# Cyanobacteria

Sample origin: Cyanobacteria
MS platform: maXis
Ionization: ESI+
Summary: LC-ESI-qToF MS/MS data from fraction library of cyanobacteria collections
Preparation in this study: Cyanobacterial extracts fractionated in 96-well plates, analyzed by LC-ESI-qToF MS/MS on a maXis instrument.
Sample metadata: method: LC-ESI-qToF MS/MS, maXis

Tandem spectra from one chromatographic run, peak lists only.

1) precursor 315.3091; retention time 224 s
{"moz": [67.962,115.033,139.116,150.953,171.118,207.056,239.163,240.163,256.147,258.282,267.167,271.094,273.112,287.263,291.144,294.986,313.140,313.210], "RelativeIntensity": [7,6,6,5,5,4,100,14,5,6,6,6,4,5,5,6,4,5]}

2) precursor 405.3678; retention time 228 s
{"moz": [109.100,119.052,157.102,176.892,224.913,292.143,328.885,334.211,338.034,349.190,357.174,358.148,379.189,387.263,396.678,398.380,403.080,403.257], "RelativeIntensity": [72,81,58,69,87,76,100,88,55,78,52,57,58,60,69,75,52,58]}

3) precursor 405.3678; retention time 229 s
{"moz": [132.987,192.044,216.988,219.124,221.158,247.127,259.153,281.175,297.085,319.073,336.291,343.230,348.009,349.178,367.884,385.144,389.330,403.241], "RelativeIntensity": [65,68,91,65,88,75,70,82,70,100,79,77,67,88,68,74,67,72]}

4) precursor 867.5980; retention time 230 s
{"moz": [288.935,378.853,383.713,405.269,415.146,437.191,438.205,453.167,453.319,454.171,455.169,456.173,487.220,574.802,717.372,731.898,804.739,826.022], "RelativeIntensity": [4,3,3,3,4,7,3,100,4,31,18,6,3,3,3,3,3,3]}

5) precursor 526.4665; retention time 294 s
{"moz": [239.187,241.052,302.811,310.893,344.879,363.214,375.138,392.866,432.941,438.894,449.284,457.788,461.884,462.667,479.265,480.464,486.273,500.268], "RelativeIntensity": [73,72,67,65,63,92,82,75,77,63,67,67,85,67,73,87,100,75]}

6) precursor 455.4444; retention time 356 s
{"moz": [147.117,158.022,223.115,273.181,280.198,285.138,305.167,318.184,358.840,371.168,390.035,408.179,421.275,422.284,437.301,453.235,453.295], "RelativeIntensity": [59,47,43,54,59,65,69,60,53,46,64,49,44,48,100,43,84]}

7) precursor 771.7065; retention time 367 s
{"moz": [119.043,158.967,201.097,226.950,301.150,335.019,335.190,386.856,451.277,467.310,479.244,662.804,672.170,684.805,702.448,718.368,768.369,769.364], "RelativeIntensity": [38,43,32,67,36,37,40,39,38,38,35,32,36,35,37,39,100,68]}

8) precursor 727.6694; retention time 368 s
{"moz": [300.997,312.919,365.118,398.300,419.852,428.890,435.201,444.836,449.302,453.301,471.293,498.974,558.891,612.623,620.984,641.288,642.790,706.372], "RelativeIntensity": [84,79,100,75,75,70,86,71,71,73,77,71,64,84,68,75,68,64]}

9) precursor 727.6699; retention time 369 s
{"moz": [199.144,226.943,274.150,287.152,296.136,324.164,367.135,372.957,375.258,385.174,453.287,453.325,544.338,601.323,639.841,641.372,700.361,723.495], "RelativeIntensity": [57,72,58,57,57,66,67,58,69,66,94,60,76,69,66,100,60,75]}

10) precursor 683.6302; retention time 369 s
{"moz": [199.093,345.201,351.089,386.456,401.941,405.259,408.880,438.023,469.325,470.411,528.322,545.513,571.786,597.878,650.784,675.862,681.496], "RelativeIntensity": [31,28,28,31,28,37,35,28,31,100,27,28,37,39,34,29,37]}

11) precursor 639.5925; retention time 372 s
{"moz": [149.093,215.055,313.034,319.019,338.286,352.892,365.140,385.940,419.224,441.294,449.191,493.526,497.126,521.925,528.267,553.293,615.876,636.373], "RelativeIntensity": [76,71,100,70,62,65,58,65,64,71,61,62,70,76,65,95,64,64]}

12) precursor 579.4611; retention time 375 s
{"moz": [234.019,301.141,302.144,303.150,304.146,319.163,320.168,338.802,342.154,378.913,417.019,447.910,449.318,457.044,466.261,473.212,560.396,577.318], "RelativeIntensity": [3,100,20,10,4,4,4,5,4,4,4,3,4,3,4,4,4,4]}

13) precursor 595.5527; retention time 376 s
{"moz": [139.066,156.078,184.108,227.245,295.198,302.168,311.164,316.887,317.115,318.118,319.122,319.220,401.746,457.878,560.283,574.186,592.445,593.227], "RelativeIntensity": [27,30,34,31,25,29,25,25,100,43,29,29,31,34,31,27,27,31]}

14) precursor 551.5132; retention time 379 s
{"moz": [140.079,156.078,186.095,218.118,227.125,251.930,284.911,296.906,305.160,309.122,328.972,332.923,418.882,477.811,517.973,527.494,527.992,549.365], "RelativeIntensity": [43,100,42,53,43,46,46,49,45,44,52,49,89,48,52,57,52,49]}

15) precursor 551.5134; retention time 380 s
{"moz": [171.065,205.118,218.959,226.948,232.090,245.145,247.919,301.024,341.256,363.863,375.855,407.179,452.270,465.240,465.257,466.256,520.008,533.318], "RelativeIntensity": [100,72,58,70,65,64,61,66,57,66,59,76,59,74,62,70,65,66]}

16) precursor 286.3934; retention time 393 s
{"moz": [103.954,133.085,141.164,144.099,170.872,201.077,203.173,220.932,245.139,252.110,257.976,266.160,268.263,268.299,271.215,282.909,284.300,284.332], "RelativeIntensity": [37,34,28,37,35,31,26,24,32,37,32,39,26,19,28,37,26,100]}

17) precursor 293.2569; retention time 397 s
{"moz": [99.027,135.043,143.093,158.967,160.130,161.142,162.973,178.990,181.042,181.078,182.035,203.111,222.973,234.924,249.225,273.217,291.229,291.253], "RelativeIntensity": [33,38,40,36,100,38,45,32,42,37,38,32,33,34,35,39,67,39]}

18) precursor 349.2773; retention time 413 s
{"moz": [111.119,124.107,129.011,129.124,170.050,197.033,204.114,218.169,219.075,219.190,233.859,277.114,309.205,309.253,310.205,311.204,347.257], "RelativeIntensity": [6,4,4,5,4,4,4,4,4,4,5,6,100,4,17,5,4]}

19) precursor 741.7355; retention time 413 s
{"moz": [245.078,290.135,309.203,310.206,389.247,449.185,453.334,453.526,455.313,456.316,457.318], "RelativeIntensity": [2,2,24,6,2,2,3,2,100,33,6]}

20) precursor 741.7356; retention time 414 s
{"moz": [309.203,310.207,455.313,456.319,457.318], "RelativeIntensity": [22,5,100,33,8]}

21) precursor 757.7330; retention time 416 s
{"moz": [184.066,226.937,249.160,249.911,309.204,310.209,311.206,325.177,331.921,360.892,377.151,443.037,469.310,471.297,500.194,585.347,691.415,740.440], "RelativeIntensity": [7,7,9,7,100,7,12,11,7,8,9,8,10,13,7,7,7,7]}

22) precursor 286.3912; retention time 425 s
{"moz": [73.921,111.112,113.062,113.131,125.093,140.101,167.038,189.132,200.168,220.940,257.176,258.899,268.107,268.304,270.104,284.193,284.300,284.330], "RelativeIntensity": [58,50,49,49,42,43,41,42,41,66,66,45,56,48,42,54,58,100]}

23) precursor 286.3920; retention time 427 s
{"moz": [125.095,128.149,139.036,183.130,199.170,220.935,227.204,238.194,247.133,263.068,284.294,284.333], "RelativeIntensity": [24,27,26,43,32,52,25,25,36,27,32,100]}

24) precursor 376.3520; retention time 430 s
{"moz": [165.192,167.097,203.127,209.108,249.123,254.986,265.143,309.194,309.222,310.216,331.262,373.236,374.227], "RelativeIntensity": [63,66,51,56,62,48,75,84,84,58,63,49,100]}

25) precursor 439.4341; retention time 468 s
{"moz": [155.052,157.102,173.074,211.151,223.142,250.178,315.808,337.976,363.306,369.301,370.305,381.339,387.746,395.246,397.052,399.136,424.330,437.235], "RelativeIntensity": [37,38,41,38,34,57,31,32,55,70,46,46,36,36,42,37,35,100]}

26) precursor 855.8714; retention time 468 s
{"moz": [310.120,362.936,386.263,386.845,408.066,421.364,439.319,440.321,441.317,454.935,457.329,458.323,478.924,489.858,609.514,719.425,780.106,803.780], "RelativeIntensity": [6,6,7,6,5,7,100,28,11,6,7,5,6,6,5,5,7,6]}

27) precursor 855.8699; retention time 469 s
{"moz": [139.121,161.105,421.302,425.109,437.851,439.320,440.322,441.326,451.212,453.289,459.333,508.291,690.926,754.331,775.938,776.681,802.634,834.323], "RelativeIntensity": [4,5,5,5,5,100,34,16,4,5,5,4,5,4,5,5,4,4]}

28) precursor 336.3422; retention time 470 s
{"moz": [150.084,150.951,152.110,182.115,186.934,195.091,224.127,225.133,275.037,293.901,315.013], "RelativeIntensity": [16,16,21,17,14,58,100,34,16,15,13]}

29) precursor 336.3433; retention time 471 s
{"moz": [110.058,150.093,153.113,160.984,164.114,178.122,195.089,196.097,208.097,224.128,225.087,225.133,239.850,271.947,293.890,333.110,333.350,334.342], "RelativeIntensity": [12,13,14,10,16,14,17,11,11,100,16,31,13,10,13,10,12,11]}

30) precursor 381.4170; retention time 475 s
{"moz": [142.079,167.082,171.121,173.988,209.138,210.140,211.143,222.150,235.151,241.154,245.223,250.169,255.175,285.229,363.304,364.306,365.309,379.344], "RelativeIntensity": [17,11,11,13,22,13,18,14,11,13,12,23,14,20,100,47,22,14]}
